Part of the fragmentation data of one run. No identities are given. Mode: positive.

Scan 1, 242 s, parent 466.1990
m/e	relative abundance
108.0913	0.07
110.0776	0.08
171.1084	0.08
172.0764	0.13
213.1019	0.09
219.0274	0.08
245.9899	0.11
271.1616	0.09
296.0988	0.09
311.1281	0.09
339.0991	0.13
342.9834	0.08
356.1048	0.08
363.2180	0.08
369.9664	0.10
386.1835	0.08
391.2677	0.08
391.7224	0.09
396.8776	0.08
406.1758	0.11
425.3306	0.10
466.1929	1.00

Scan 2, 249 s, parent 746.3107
m/e	relative abundance
269.1294	0.07
280.1152	0.06
295.1149	0.07
297.1231	0.75
298.1271	0.11
299.1440	0.11
343.1616	0.06
378.1548	0.07
444.0442	0.07
455.2063	0.06
565.2433	0.06
568.1924	0.06
580.2228	0.08
582.2554	0.08
583.2528	1.00
584.2626	0.43
617.4943	0.07
634.4468	0.07
658.1907	0.07
660.4828	0.09
728.3208	0.06
746.3196	0.34

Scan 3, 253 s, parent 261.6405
m/e	relative abundance
117.0646	0.05
129.0253	0.05
143.0879	0.07
168.0866	0.06
173.0906	0.06
180.0972	0.05
182.0953	0.07
191.0989	0.08
209.1050	0.06
213.1710	0.04
214.1121	0.25
222.0999	0.07
223.0596	0.04
223.1162	0.18
231.1092	0.05
231.1675	0.05
232.1251	0.39
235.1233	0.05
241.1264	1.00
245.1662	0.05
250.1346	0.57
259.1389	0.06

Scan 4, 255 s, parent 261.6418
m/e	relative abundance
133.1065	0.11
155.9826	0.12
159.1038	0.11
164.0828	0.20
171.0238	0.12
171.1131	0.10
174.0956	0.14
177.0191	0.09
177.0757	0.08
185.0815	0.10
187.1114	0.09
191.1001	0.17
204.1164	0.10
214.1094	0.20
217.0748	0.11
221.0604	0.12
223.1211	0.65
232.1233	0.35
241.0891	0.11
241.1280	1.00
250.1261	0.22
251.0417	0.11

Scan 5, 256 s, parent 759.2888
m/e	relative abundance
253.1351	0.08
280.1036	0.05
297.1220	0.20
298.1290	0.10
299.1402	0.05
300.1434	0.06
310.2204	0.05
339.1389	0.06
411.6751	0.06
452.2018	0.06
457.2017	0.05
473.1469	0.05
523.2291	0.07
566.2505	0.05
571.3817	0.07
583.2585	0.45
584.2539	0.16
585.2510	0.06
625.1882	0.05
670.1921	0.06
741.2730	0.08
759.2945	1.00

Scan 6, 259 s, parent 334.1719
m/e	relative abundance
105.0328	0.22
146.0276	0.22
149.0612	1.00
152.9920	0.26
159.1180	0.23
161.1303	0.26
171.0000	0.26
195.0935	0.27
218.1334	0.26
220.1425	0.30
228.1432	0.24
245.0696	0.31
255.1600	0.42
265.0726	0.24
279.2222	0.25
294.1212	0.23
311.0089	0.26
313.1521	0.23
316.1148	0.30
321.0530	0.25
325.1715	0.31
326.1804	0.39

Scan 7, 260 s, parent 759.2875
m/e	relative abundance
237.1048	0.07
238.1129	0.10
242.1138	0.06
256.9716	0.09
257.1214	0.06
269.1219	0.06
297.1229	0.60
298.1295	0.19
299.1400	0.12
339.1340	0.09
421.1620	0.07
473.1457	0.10
474.1209	0.06
478.2332	0.08
523.2343	0.13
582.7690	0.07
583.2570	1.00
584.2637	0.47
585.2625	0.11
608.2932	0.07
659.1786	0.06
759.2819	0.84

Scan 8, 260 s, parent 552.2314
m/e	relative abundance
161.1313	0.06
175.1394	0.05
233.0838	0.07
249.0909	0.05
269.1064	0.05
272.9923	0.06
331.1645	0.05
357.2807	0.05
395.2253	0.36
413.2359	0.50
414.2404	0.09
431.2498	0.27
449.2616	0.14
485.1003	0.06
493.1899	0.24
511.2072	0.25
512.1992	0.05
529.2162	1.00
530.2172	0.33
531.2158	0.15
538.3625	0.05
550.4163	0.08

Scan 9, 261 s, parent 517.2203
m/e	relative abundance
142.9079	0.09
142.9380	1.00
160.9480	0.11
161.1349	0.07
169.0996	0.07
191.1819	0.08
201.1661	0.07
215.1242	0.07
247.1780	0.06
252.1671	0.07
295.1408	0.09
300.1401	0.07
339.8690	0.06
357.2835	0.11
358.9992	0.06
397.2754	0.07
399.3072	0.11
434.2390	0.07
444.0463	0.06
514.3273	0.07
515.2515	0.09
517.2213	0.14

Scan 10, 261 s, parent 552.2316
m/e	relative abundance
123.1151	0.05
175.1499	0.04
285.1230	0.04
331.1212	0.04
345.1781	0.04
395.2258	0.36
396.2305	0.11
397.2632	0.05
411.2159	0.06
413.2329	0.48
414.2399	0.13
431.2468	0.29
432.2570	0.07
449.2572	0.16
493.1923	0.28
494.1984	0.11
511.2065	0.35
512.2048	0.10
513.2073	0.07
529.2128	1.00
530.2202	0.39
531.2130	0.10

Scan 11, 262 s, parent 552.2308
m/e	relative abundance
154.9349	0.03
163.1485	0.04
175.1522	0.04
215.1785	0.03
269.1056	0.05
313.1510	0.05
395.2252	0.17
396.2245	0.08
413.2352	0.41
414.2354	0.12
415.2383	0.04
431.2517	0.12
432.2491	0.05
493.1935	0.24
494.1885	0.09
495.1946	0.04
511.2046	0.23
512.2065	0.10
513.2200	0.05
529.2156	1.00
530.2172	0.26
531.2270	0.08

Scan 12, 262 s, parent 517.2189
m/e	relative abundance
99.9892	0.07
133.1059	0.05
142.9379	1.00
143.9383	0.10
144.9316	0.09
162.1191	0.07
164.9680	0.07
186.1407	0.05
227.1801	0.06
244.8760	0.06
308.1639	0.09
320.1143	0.05
347.1562	0.05
357.2751	0.07
422.2784	0.07
428.8419	0.06
439.0824	0.06
453.3420	0.06
475.0002	0.06
479.1832	0.06
503.3517	0.06
517.2217	0.64

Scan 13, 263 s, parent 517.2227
m/e	relative abundance
119.0871	0.07
120.0847	0.07
123.0815	0.06
142.9393	1.00
144.9281	0.06
148.0636	0.07
148.9999	0.06
204.0619	0.07
207.1409	0.06
226.1146	0.09
236.1191	0.06
261.0839	0.06
280.1044	0.06
289.1967	0.07
324.8864	0.06
357.3051	0.07
358.2778	0.07
418.3456	0.06
419.2456	0.07
491.1985	0.08
514.2796	0.06
517.2193	0.55

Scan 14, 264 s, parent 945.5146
m/e	relative abundance
163.1475	0.04
173.1346	0.03
179.1067	0.03
215.1805	0.05
275.1968	0.10
339.2707	0.07
341.1896	0.03
357.2342	0.06
357.2803	1.00
358.2818	0.37
359.2903	0.07
471.2411	0.03
492.0859	0.03
541.1772	0.03
572.0085	0.04
701.0833	0.03
713.5412	0.04
732.5717	0.04
749.5540	0.04
829.5291	0.04
846.8275	0.04
890.3519	0.03

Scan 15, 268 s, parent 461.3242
m/e	relative abundance
103.0518	0.05
129.1018	0.06
133.0695	0.06
159.1132	0.06
171.1014	0.05
193.1281	0.08
206.1327	0.05
207.1013	0.05
217.0044	0.05
227.1166	0.06
232.0998	0.06
250.2739	0.05
315.0857	0.06
339.2234	0.06
357.2812	0.10
381.7089	0.06
399.1165	0.06
415.2454	0.09
440.0474	0.07
441.2661	0.06
459.3028	0.06
461.3240	1.00

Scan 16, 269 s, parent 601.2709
m/e	relative abundance
109.1055	0.05
164.1040	0.04
199.1214	0.06
253.1231	0.04
257.1230	0.07
271.1504	0.07
286.1255	0.05
299.1021	0.04
299.1388	1.00
300.1444	0.23
301.1532	0.07
303.1358	0.18
351.1070	0.04
387.3322	0.08
388.3423	0.05
426.1732	0.04
446.2246	0.04
511.2037	0.08
525.1036	0.05
580.6069	0.05
581.2475	0.05
601.2740	0.08

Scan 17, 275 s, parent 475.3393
m/e	relative abundance
165.1621	0.05
185.1345	0.07
245.1495	0.09
269.0636	0.06
320.9033	0.05
338.1849	0.05
355.2627	0.17
356.2622	0.08
357.2685	0.09
381.3809	0.05
409.1388	0.05
411.2222	0.08
429.2276	0.09
431.2812	0.07
432.2855	0.06
437.2660	0.10
437.7752	0.05
445.1258	0.06
452.9898	0.05
465.2584	0.15
466.2552	0.07
475.3385	1.00

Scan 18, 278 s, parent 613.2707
m/e	relative abundance
135.1185	0.10
145.1024	0.09
149.1344	0.12
154.9363	0.11
159.0275	0.09
173.1339	0.11
231.9872	0.07
297.2546	0.08
301.1545	0.07
365.3222	0.42
366.3243	0.09
383.2798	0.11
383.3317	1.00
384.3339	0.30
401.3414	0.40
402.3474	0.16
413.2352	0.15
431.2450	0.10
511.1946	0.13
559.3620	0.11
577.3681	0.08
595.3842	0.09

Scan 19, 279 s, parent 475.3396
m/e	relative abundance
85.0252	0.07
135.1142	0.06
136.9270	0.07
148.0007	0.07
178.9391	0.08
180.0869	0.06
230.1685	0.06
288.0947	0.10
301.1225	0.07
341.2233	0.07
348.8676	0.07
355.2681	0.06
373.0749	0.07
386.0702	0.08
387.1418	0.08
408.3094	0.09
410.1856	0.08
432.2187	0.07
472.3077	0.11
473.2586	0.09
473.3170	0.14
475.3375	1.00

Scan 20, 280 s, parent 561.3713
m/e	relative abundance
95.0860	0.10
130.1074	0.07
141.0171	0.10
142.0181	0.07
176.0359	0.09
283.2313	0.09
309.0308	0.08
311.9353	0.08
325.1515	0.11
331.6868	0.07
339.2193	0.07
366.3214	0.08
367.3027	0.08
383.3278	0.11
385.3588	0.11
458.1378	0.09
477.0269	0.09
479.2453	0.07
498.2906	0.07
527.2433	0.08
550.7795	0.07
561.3630	1.00

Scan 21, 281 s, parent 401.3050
m/e	relative abundance
95.0841	0.12
109.0979	0.12
129.0909	0.13
137.0995	0.17
159.1135	0.17
163.0733	0.12
173.1343	0.18
185.1305	0.16
189.0341	0.12
211.1518	0.15
227.1331	0.13
255.2146	0.13
271.1991	0.12
308.2500	0.12
355.2303	0.12
365.2809	0.20
381.3138	1.00
382.3275	0.32
383.2965	0.95
384.2997	0.25
399.3266	0.34
401.3107	0.51

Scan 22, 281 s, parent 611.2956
m/e	relative abundance
136.9239	0.15
140.0555	0.11
148.0787	0.11
162.1067	0.11
173.9542	0.14
213.1629	0.12
253.1326	0.12
255.2223	0.10
301.2514	0.11
309.1437	0.14
355.3370	0.11
365.3272	0.24
383.3329	1.00
395.2232	0.13
401.3375	0.16
413.2333	0.26
419.3518	0.16
431.2445	0.10
508.2609	0.13
511.3290	0.10
577.3773	0.12
593.3464	0.10

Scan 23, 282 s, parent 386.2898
m/e	relative abundance
95.0864	0.15
100.0827	0.06
109.1010	0.10
111.0034	0.07
123.1151	0.07
129.0630	0.06
165.0829	0.08
165.1636	0.07
177.1642	0.09
184.1749	0.06
210.1415	0.07
219.1429	0.06
299.1584	0.08
309.6812	0.08
325.1743	0.08
354.0015	0.07
356.7223	0.07
367.1088	0.06
367.2651	0.10
374.8943	0.09
384.2734	0.14
386.2935	1.00

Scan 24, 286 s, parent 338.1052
m/e	relative abundance
85.0287	0.22
95.0101	0.19
97.1003	0.25
109.1020	0.26
157.0442	0.22
162.0327	0.21
185.1386	0.26
210.0606	0.25
222.1096	0.29
230.1476	0.24
242.1105	0.21
250.9473	0.29
279.2161	0.28
281.1796	0.20
301.0088	0.26
312.6793	0.24
313.2130	0.25
317.1046	0.26
320.1821	0.42
320.6764	0.22
336.1485	0.38
338.1056	1.00

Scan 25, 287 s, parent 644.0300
m/e	relative abundance
159.0871	0.45
244.0778	1.00
261.1343	0.47
271.1229	0.57
279.0900	0.53
317.0836	0.60
335.0005	0.50
338.2600	0.52
341.0557	0.68
345.1896	0.63
364.9258	0.42
366.6591	0.45
398.0686	0.50
438.8152	0.42
489.3082	0.55
507.3040	0.42
528.1983	0.43
553.1780	0.42
557.2184	0.48
570.5726	0.67
596.1453	0.47
611.4520	0.75

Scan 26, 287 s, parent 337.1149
m/e	relative abundance
95.0890	0.78
123.9825	0.84
127.0070	0.62
127.0389	0.65
133.0594	0.57
135.0663	0.59
140.0564	0.81
149.1329	0.92
159.9643	0.70
167.0307	0.57
178.0864	0.81
185.0581	0.97
194.9738	0.84
197.0930	0.62
208.9963	0.59
210.8914	0.68
228.9908	0.70
268.0228	1.00
292.1235	0.65
321.1849	0.70
331.2212	0.81
335.2673	0.81

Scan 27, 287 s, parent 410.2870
m/e	relative abundance
85.0291	0.10
98.0691	0.08
101.0566	0.06
109.1021	0.07
125.0695	0.09
145.0583	0.08
145.1027	0.14
175.9525	0.08
212.0422	0.08
250.1958	0.07
266.1651	0.09
266.9110	0.09
284.9231	0.09
298.9224	0.06
307.0267	0.08
352.2148	0.08
354.9783	0.07
358.9543	0.07
369.6544	0.08
384.0463	0.07
408.2727	0.08
410.2894	1.00

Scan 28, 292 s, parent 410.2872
m/e	relative abundance
95.0910	0.04
97.0404	0.06
120.0897	0.05
121.1031	0.05
123.1189	0.04
127.0918	0.06
131.0836	0.05
155.0797	0.05
164.0366	0.05
177.0327	0.06
189.1231	0.05
189.1654	0.05
193.0265	0.05
207.1731	0.05
233.0513	0.05
238.9199	0.05
325.9128	0.05
375.0710	0.06
384.0064	0.05
388.9021	0.05
408.2905	0.05
410.2899	1.00

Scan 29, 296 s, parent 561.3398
m/e	relative abundance
129.1009	0.06
189.1655	0.09
253.1942	0.11
338.8700	0.07
357.2773	0.09
364.8893	0.09
365.3030	0.07
382.8470	0.07
390.6920	0.07
415.3528	0.09
425.1944	0.08
433.9106	0.07
437.4585	0.08
457.2493	0.07
489.0978	0.09
509.2959	0.09
513.1188	0.07
513.9127	0.07
548.3260	0.08
558.3788	0.07
559.2599	0.10
561.3408	1.00

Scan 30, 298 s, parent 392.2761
m/e	relative abundance
85.0278	1.00
85.0629	0.24
95.0505	0.27
109.1003	0.29
113.0941	0.19
115.0643	0.18
135.0827	0.19
150.9364	0.20
181.1227	0.20
189.1577	0.27
197.0103	0.18
201.1190	0.23
241.0535	0.20
251.2077	0.28
286.9660	0.24
299.1560	0.27
299.7058	0.27
300.1486	0.26
301.6812	0.28
319.2534	0.26
331.1885	0.31
390.2999	0.26

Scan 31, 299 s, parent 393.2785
m/e	relative abundance
81.0681	0.12
85.0266	0.34
109.0941	0.17
110.1032	0.16
127.0140	0.14
149.0228	0.16
188.0104	0.13
201.1630	0.13
241.1462	0.15
245.2014	0.19
254.1075	0.16
273.1887	0.12
285.1060	0.18
314.1048	0.13
314.1294	0.14
321.1038	0.12
348.8953	0.19
355.2676	0.43
356.0485	0.13
360.0005	0.16
376.7466	0.12
393.2821	1.00

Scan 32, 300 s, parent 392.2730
m/e	relative abundance
85.0327	0.15
96.0880	0.07
134.0563	0.08
145.1012	0.07
146.0575	0.08
151.0739	0.08
161.1302	0.15
185.1292	0.07
189.1631	0.08
227.1129	0.13
263.9472	0.08
272.0561	0.09
280.1058	0.09
324.9721	0.08
327.9977	0.08
346.0793	0.10
352.9864	0.09
373.2769	0.09
377.9895	0.08
390.2387	0.11
390.2686	0.13
392.2785	1.00

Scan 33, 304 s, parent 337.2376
m/e	relative abundance
83.0882	0.06
95.0867	0.04
123.1181	0.05
148.1192	0.06
162.0568	0.07
215.0061	0.05
223.0969	0.08
233.0050	0.06
246.1055	0.07
264.1202	0.04
273.1261	0.06
279.8846	0.04
282.0041	0.05
285.0032	0.05
288.0495	0.05
301.0793	0.05
311.2134	0.05
320.0570	0.04
329.1797	0.10
330.1851	0.05
331.2179	0.03
337.2345	1.00

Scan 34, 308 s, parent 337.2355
m/e	relative abundance
89.0525	0.03
117.0558	0.05
139.0664	0.05
180.1062	0.04
190.1727	0.06
197.1357	0.03
233.2277	0.03
245.1211	0.03
264.9709	0.04
269.1572	0.04
276.1313	0.05
277.9709	0.03
296.1104	0.05
299.3312	0.07
309.1789	0.06
309.9015	0.05
314.9110	0.03
320.2257	0.03
329.2550	0.04
335.2184	0.13
335.3098	0.06
337.2340	1.00

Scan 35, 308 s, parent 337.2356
m/e	relative abundance
99.0809	0.03
107.0593	0.03
147.1201	0.04
161.9631	0.03
171.0207	0.03
190.9652	0.03
205.0467	0.05
225.1137	0.03
227.1186	0.03
249.1824	0.03
254.0701	0.03
261.0453	0.05
292.1057	0.03
296.1677	0.03
300.1717	0.04
309.1702	0.04
311.1833	0.04
318.1808	0.04
328.1543	0.04
331.2148	0.06
335.2158	0.03
337.2333	1.00

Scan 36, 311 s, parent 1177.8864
m/e	relative abundance
161.1332	0.01
175.1488	0.02
181.1233	0.01
189.1642	0.01
195.1383	0.02
201.1650	0.02
215.1799	0.02
243.2113	0.01
247.1697	0.01
275.2018	0.02
339.2699	0.03
357.2794	1.00
358.2825	0.25
359.2859	0.03
375.2902	0.09
376.2935	0.02
393.3004	0.01
749.5717	0.02
767.5847	0.01
785.5939	0.28
786.5967	0.15
787.5994	0.04

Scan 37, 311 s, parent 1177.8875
m/e	relative abundance
175.1485	0.01
181.1227	0.01
189.1652	0.01
195.1383	0.02
201.1645	0.01
215.1805	0.02
243.2111	0.01
247.1697	0.02
275.2011	0.02
321.2585	0.01
339.2691	0.03
357.2797	1.00
358.2831	0.23
359.2859	0.03
375.2898	0.10
376.2936	0.02
393.2998	0.02
749.5735	0.02
767.5850	0.01
785.5938	0.32
786.5975	0.16
787.6008	0.04

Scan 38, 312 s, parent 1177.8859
m/e	relative abundance
149.1344	0.01
161.1336	0.01
175.1478	0.02
195.1372	0.02
203.1790	0.01
215.1814	0.02
229.1963	0.01
275.2041	0.02
321.2552	0.01
339.2701	0.03
340.2748	0.01
357.2799	1.00
358.2827	0.27
359.2856	0.04
375.2901	0.10
376.2951	0.03
393.2976	0.01
749.5728	0.02
767.5836	0.01
785.5955	0.32
786.5974	0.19
787.6009	0.05

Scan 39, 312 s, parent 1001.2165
m/e	relative abundance
357.2800	1.00
358.2869	0.30
415.2841	0.53
416.2841	0.17
431.2495	0.16
433.2904	0.09
449.2547	0.38
450.2517	0.08
467.2672	0.10
611.4313	0.17
611.9271	0.25
778.0432	0.09
787.5351	0.10
795.5674	0.19
796.0574	0.09
796.5704	0.11
804.5628	0.25
805.0754	0.14
805.5520	0.19
806.0841	0.09
806.5329	0.12
841.5496	0.11

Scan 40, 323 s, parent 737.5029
m/e	relative abundance
257.1012	0.04
299.1550	0.04
323.0016	0.04
323.1357	0.04
326.1560	0.05
379.2306	0.07
427.2907	0.05
495.2072	0.05
528.5500	0.05
549.2697	0.04
559.1671	0.04
559.4252	0.04
571.2217	0.05
576.3035	0.06
589.4181	0.04
606.3279	0.04
606.7586	0.05
619.9599	0.05
641.6392	0.06
718.2976	0.04
733.7990	0.05
737.5026	1.00

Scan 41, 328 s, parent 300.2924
m/e	relative abundance
84.0869	0.04
95.0500	0.04
97.0811	0.04
97.1020	0.04
100.9160	0.04
133.0793	0.05
149.1315	0.06
179.9774	0.05
217.1158	0.04
222.0602	0.05
227.1354	0.04
245.2235	0.04
252.2660	0.10
252.9502	0.05
263.1946	0.04
267.1559	0.05
274.9492	0.05
281.2068	0.04
282.2395	0.07
282.2782	1.00
283.2859	0.17
297.0952	0.04

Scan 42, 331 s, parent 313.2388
m/e	relative abundance
85.0345	0.09
105.0297	0.07
109.1019	0.07
120.0895	0.07
125.0984	0.05
137.0371	0.06
140.1053	0.07
149.0614	0.40
150.0618	0.06
163.1158	0.07
179.0184	0.06
182.0496	0.05
187.1109	0.08
236.1133	0.05
243.0912	0.07
280.9284	0.06
281.2021	0.07
293.2118	0.17
295.2309	0.15
303.7596	0.06
304.9456	0.06
313.2346	1.00

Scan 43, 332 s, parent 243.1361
m/e	relative abundance
85.0289	0.13
105.0339	0.05
112.9930	0.08
115.9581	0.08
158.0187	0.06
170.9460	0.07
190.0614	0.08
196.0285	0.05
200.0436	0.06
203.9998	0.06
217.0733	0.14
227.9725	0.04
243.1364	1.00

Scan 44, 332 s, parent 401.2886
m/e	relative abundance
97.0287	0.06
119.0832	0.06
133.0544	0.10
159.1138	0.07
162.1146	0.06
193.9898	0.05
207.1469	0.06
212.9698	0.05
239.2390	0.06
274.9338	0.05
297.3124	0.07
313.9397	0.06
315.0220	0.06
341.2846	0.05
346.9944	0.06
349.0013	0.05
357.1326	0.05
366.9910	0.07
383.2857	0.14
383.3204	0.09
399.3036	0.15
401.2864	1.00

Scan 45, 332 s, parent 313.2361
m/e	relative abundance
81.0334	0.07
91.0546	0.13
95.0869	0.08
115.0725	0.07
116.0028	0.08
134.0702	0.12
147.1135	0.08
149.0599	0.48
150.0685	0.09
191.9933	0.08
204.9303	0.09
211.9984	0.12
226.0390	0.11
238.8706	0.07
251.1120	0.07
257.1141	0.09
271.2427	0.07
279.2312	0.10
282.3163	0.13
296.8155	0.08
296.9998	0.08
313.2346	1.00

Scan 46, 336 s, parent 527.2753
m/e	relative abundance
88.0404	0.11
137.0301	0.08
142.9387	1.00
144.9391	0.11
145.0907	0.14
151.0739	0.09
160.9495	0.11
173.1340	0.12
184.0576	0.09
204.1749	0.08
259.9470	0.10
276.0620	0.10
283.1124	0.08
335.1395	0.09
341.3075	0.30
358.0984	0.10
385.2936	0.12
423.1697	0.08
438.5023	0.09
456.0382	0.10
505.3000	0.10
509.7557	0.09

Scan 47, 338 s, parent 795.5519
m/e	relative abundance
149.8430	0.05
163.1471	0.04
199.1021	0.04
201.1240	0.05
210.0091	0.05
337.0776	0.06
417.2904	0.05
470.3062	0.04
480.6943	0.04
491.7033	0.04
533.1011	0.05
538.5123	0.04
539.2257	0.04
548.1595	0.04
604.8478	0.04
641.2271	0.04
653.2890	0.04
665.7919	0.05
688.0219	0.05
757.0414	0.04
791.5967	0.04
795.5453	1.00

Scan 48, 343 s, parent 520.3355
m/e	relative abundance
86.0963	0.14
97.0280	0.07
125.0014	0.08
127.1040	0.08
172.9501	0.09
184.0742	1.00
185.9865	0.13
189.1743	0.08
196.9169	0.09
209.9908	0.09
287.1963	0.12
349.3929	0.08
351.4023	0.07
356.0096	0.08
384.0792	0.11
427.1637	0.10
430.3452	0.09
460.1889	0.07
462.2215	0.08
473.7000	0.07
481.2081	0.10
502.3316	0.11

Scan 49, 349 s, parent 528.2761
m/e	relative abundance
88.0334	0.08
106.0481	0.09
123.1185	0.09
142.9392	1.00
144.9319	0.10
164.0076	0.08
167.0950	0.12
173.0281	0.10
200.0384	0.09
223.1688	0.10
242.0541	0.10
338.1083	0.08
341.2647	0.08
341.3075	0.49
349.1623	0.08
354.3017	0.11
405.3081	0.08
423.3708	0.08
426.8210	0.08
457.1555	0.13
509.2930	0.09
516.8087	0.17

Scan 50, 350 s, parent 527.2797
m/e	relative abundance
106.0483	0.15
116.0708	0.05
135.0992	0.05
142.9378	1.00
144.9359	0.05
160.9503	0.11
251.0081	0.05
263.2409	0.04
303.1168	0.05
316.1168	0.04
339.2930	0.06
341.3043	0.14
354.3017	0.06
412.8848	0.04
421.2698	0.06
427.4936	0.05
449.2337	0.06
504.2111	0.06
506.9033	0.04
508.3111	0.06
524.3709	0.09
525.3952	0.06

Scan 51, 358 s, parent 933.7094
m/e	relative abundance
243.0917	0.05
261.1017	0.08
319.1953	0.08
320.1993	0.02
337.2071	0.54
338.2083	0.09
339.2092	0.02
343.2219	0.10
355.2161	0.96
356.2206	0.20
357.2207	0.02
359.2114	0.01
373.2262	0.10
374.2319	0.02
631.4188	0.02
635.3607	0.02
635.4572	1.00
636.4595	0.42
637.4630	0.10
638.4666	0.02
639.4529	0.02
641.4695	0.02

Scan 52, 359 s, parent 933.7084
m/e	relative abundance
225.0785	0.03
243.0902	0.05
261.1012	0.07
319.1959	0.06
337.2054	0.38
338.2103	0.08
339.2110	0.02
343.2244	0.07
351.1842	0.02
355.2159	0.89
356.2174	0.17
357.2219	0.03
369.2000	0.02
373.2274	0.09
374.2311	0.04
631.4311	0.03
632.4335	0.02
635.4562	1.00
636.4615	0.42
637.4693	0.08
639.4489	0.02
641.4741	0.02

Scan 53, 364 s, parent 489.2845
m/e	relative abundance
121.1024	0.08
143.1084	0.09
162.1104	0.14
163.1164	0.09
212.9835	0.10
217.0341	0.10
249.1777	0.09
254.3111	0.09
265.2648	0.08
266.9196	0.10
301.1397	0.11
313.2531	0.29
314.2486	0.23
373.2534	0.09
388.8548	0.08
405.7156	0.09
427.2591	0.09
430.8837	0.09
435.1751	0.08
458.5222	0.13
462.6964	0.09
489.2813	1.00

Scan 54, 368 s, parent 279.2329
m/e	relative abundance
81.0716	0.32
83.0884	0.08
84.0912	0.15
95.0855	0.12
99.0816	0.09
109.0948	0.09
111.0822	0.10
121.1023	0.07
139.1129	0.22
149.0211	0.13
153.0741	0.13
159.1362	0.06
161.0170	0.07
166.0580	0.06
184.0736	0.15
217.0758	0.10
251.2416	0.12
257.1432	0.08
261.2237	0.10
262.2350	0.07
275.1541	0.07
279.2333	1.00

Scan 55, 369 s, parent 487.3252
m/e	relative abundance
81.0736	0.04
140.0665	0.05
162.1125	0.14
164.1185	0.04
170.9986	0.05
252.1237	0.04
257.1565	0.03
273.0333	0.04
299.2659	0.05
300.9373	0.03
340.1740	0.05
370.2099	0.04
387.1905	0.04
391.1816	0.03
421.6931	0.05
427.7524	0.04
436.8520	0.03
443.3660	0.03
448.2427	0.04
469.3447	0.04
485.8062	0.04
487.3265	1.00

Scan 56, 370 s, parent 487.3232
m/e	relative abundance
115.0555	0.08
121.1045	0.07
136.0777	0.08
150.0567	0.08
209.0766	0.10
228.2087	0.08
263.0363	0.07
275.1006	0.07
286.1618	0.07
299.2649	0.13
313.2413	0.08
315.9601	0.09
358.8479	0.09
380.2268	0.07
387.2336	0.07
423.1571	0.08
426.1960	0.10
434.7468	0.07
452.3010	0.07
463.3423	0.10
485.2653	0.14
487.3285	1.00

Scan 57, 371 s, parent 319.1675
m/e	relative abundance
119.0894	0.06
123.1148	0.07
136.9290	0.07
137.0973	0.07
156.9241	0.06
158.0396	0.11
178.0144	0.06
196.9238	0.05
197.1259	0.06
199.9371	0.08
240.0986	0.06
256.0117	0.05
257.9998	0.08
275.1548	0.07
278.1527	0.07
289.1349	0.11
294.1324	0.05
300.0401	0.06
313.2058	0.06
319.1704	1.00

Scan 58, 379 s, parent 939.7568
m/e	relative abundance
321.2108	0.09
322.2178	0.02
339.2218	0.41
340.2236	0.07
345.2385	0.17
357.2327	0.49
358.2373	0.09
359.2370	0.01
375.2431	0.26
376.2467	0.04
639.3909	0.01
639.4893	1.00
640.4940	0.41
641.4944	0.09
642.4986	0.01
643.4790	0.01
645.5060	0.01

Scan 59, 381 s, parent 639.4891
m/e	relative abundance
129.0901	0.06
140.9601	0.08
165.0909	0.09
197.0767	0.06
246.8736	0.08
321.2149	0.23
337.1073	0.08
339.2211	1.00
340.2224	0.22
341.2622	0.06
357.2321	0.89
357.6778	0.06
358.2318	0.10
361.2216	0.07
375.1856	0.06
375.2438	0.32
376.2446	0.08
433.2435	0.06
461.3684	0.07
491.2726	0.06
637.9087	0.06
639.4896	0.85

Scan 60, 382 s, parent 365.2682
m/e	relative abundance
85.0287	0.08
85.0997	0.05
89.0556	0.06
162.1351	0.04
164.1509	0.04
170.0723	0.03
191.0019	0.03
193.0853	0.04
195.0008	0.03
213.1295	0.05
229.2172	0.04
231.2232	0.04
237.2753	0.03
241.1995	0.04
269.2345	0.05
271.2381	0.05
321.2469	0.06
322.1921	0.03
341.2035	0.03
349.2024	0.03
357.2118	0.04
365.2632	1.00

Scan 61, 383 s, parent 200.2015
m/e	relative abundance
81.0659	0.09
83.0490	0.07
84.0815	0.11
97.1059	0.06
97.9483	0.06
114.9668	0.07
115.9768	0.06
140.0328	0.05
181.0742	0.06
182.1893	0.05
195.0773	0.05
200.2032	1.00

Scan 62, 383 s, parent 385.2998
m/e	relative abundance
81.0716	0.07
97.0635	0.09
109.1025	0.10
123.0824	0.08
165.1092	0.09
187.0764	0.08
195.1194	0.08
224.1626	0.07
229.1884	0.08
261.0482	0.07
288.1869	0.13
303.2110	0.11
323.2623	0.09
325.1501	0.09
331.2111	0.08
339.2640	0.15
343.2180	0.07
357.1955	0.11
363.2507	0.11
367.3342	0.08
383.3912	0.11
385.2941	1.00

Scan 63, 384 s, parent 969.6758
m/e	relative abundance
180.9588	0.06
184.0724	0.13
192.0315	0.06
269.0263	0.08
316.1736	0.07
345.2384	0.07
348.2369	0.06
377.0882	0.07
428.0691	0.06
447.2430	0.07
509.1562	0.08
524.2940	0.06
525.2205	0.07
529.2441	0.06
541.8351	0.07
590.3419	0.07
593.1199	0.07
746.6966	0.08
809.3557	0.08
847.2645	0.09
917.4002	0.07
969.6760	1.00

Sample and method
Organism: Homo sapiens
Instrument: impact
Run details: clinical group: healthy; material: feces; time: day 0; extract: ethanol-water (9:1); method: C18 reverse phase, ESI positive, Maxis Impact HD
Project: Malawi Legume Study
Tags: Stool, metabolomics
Accession: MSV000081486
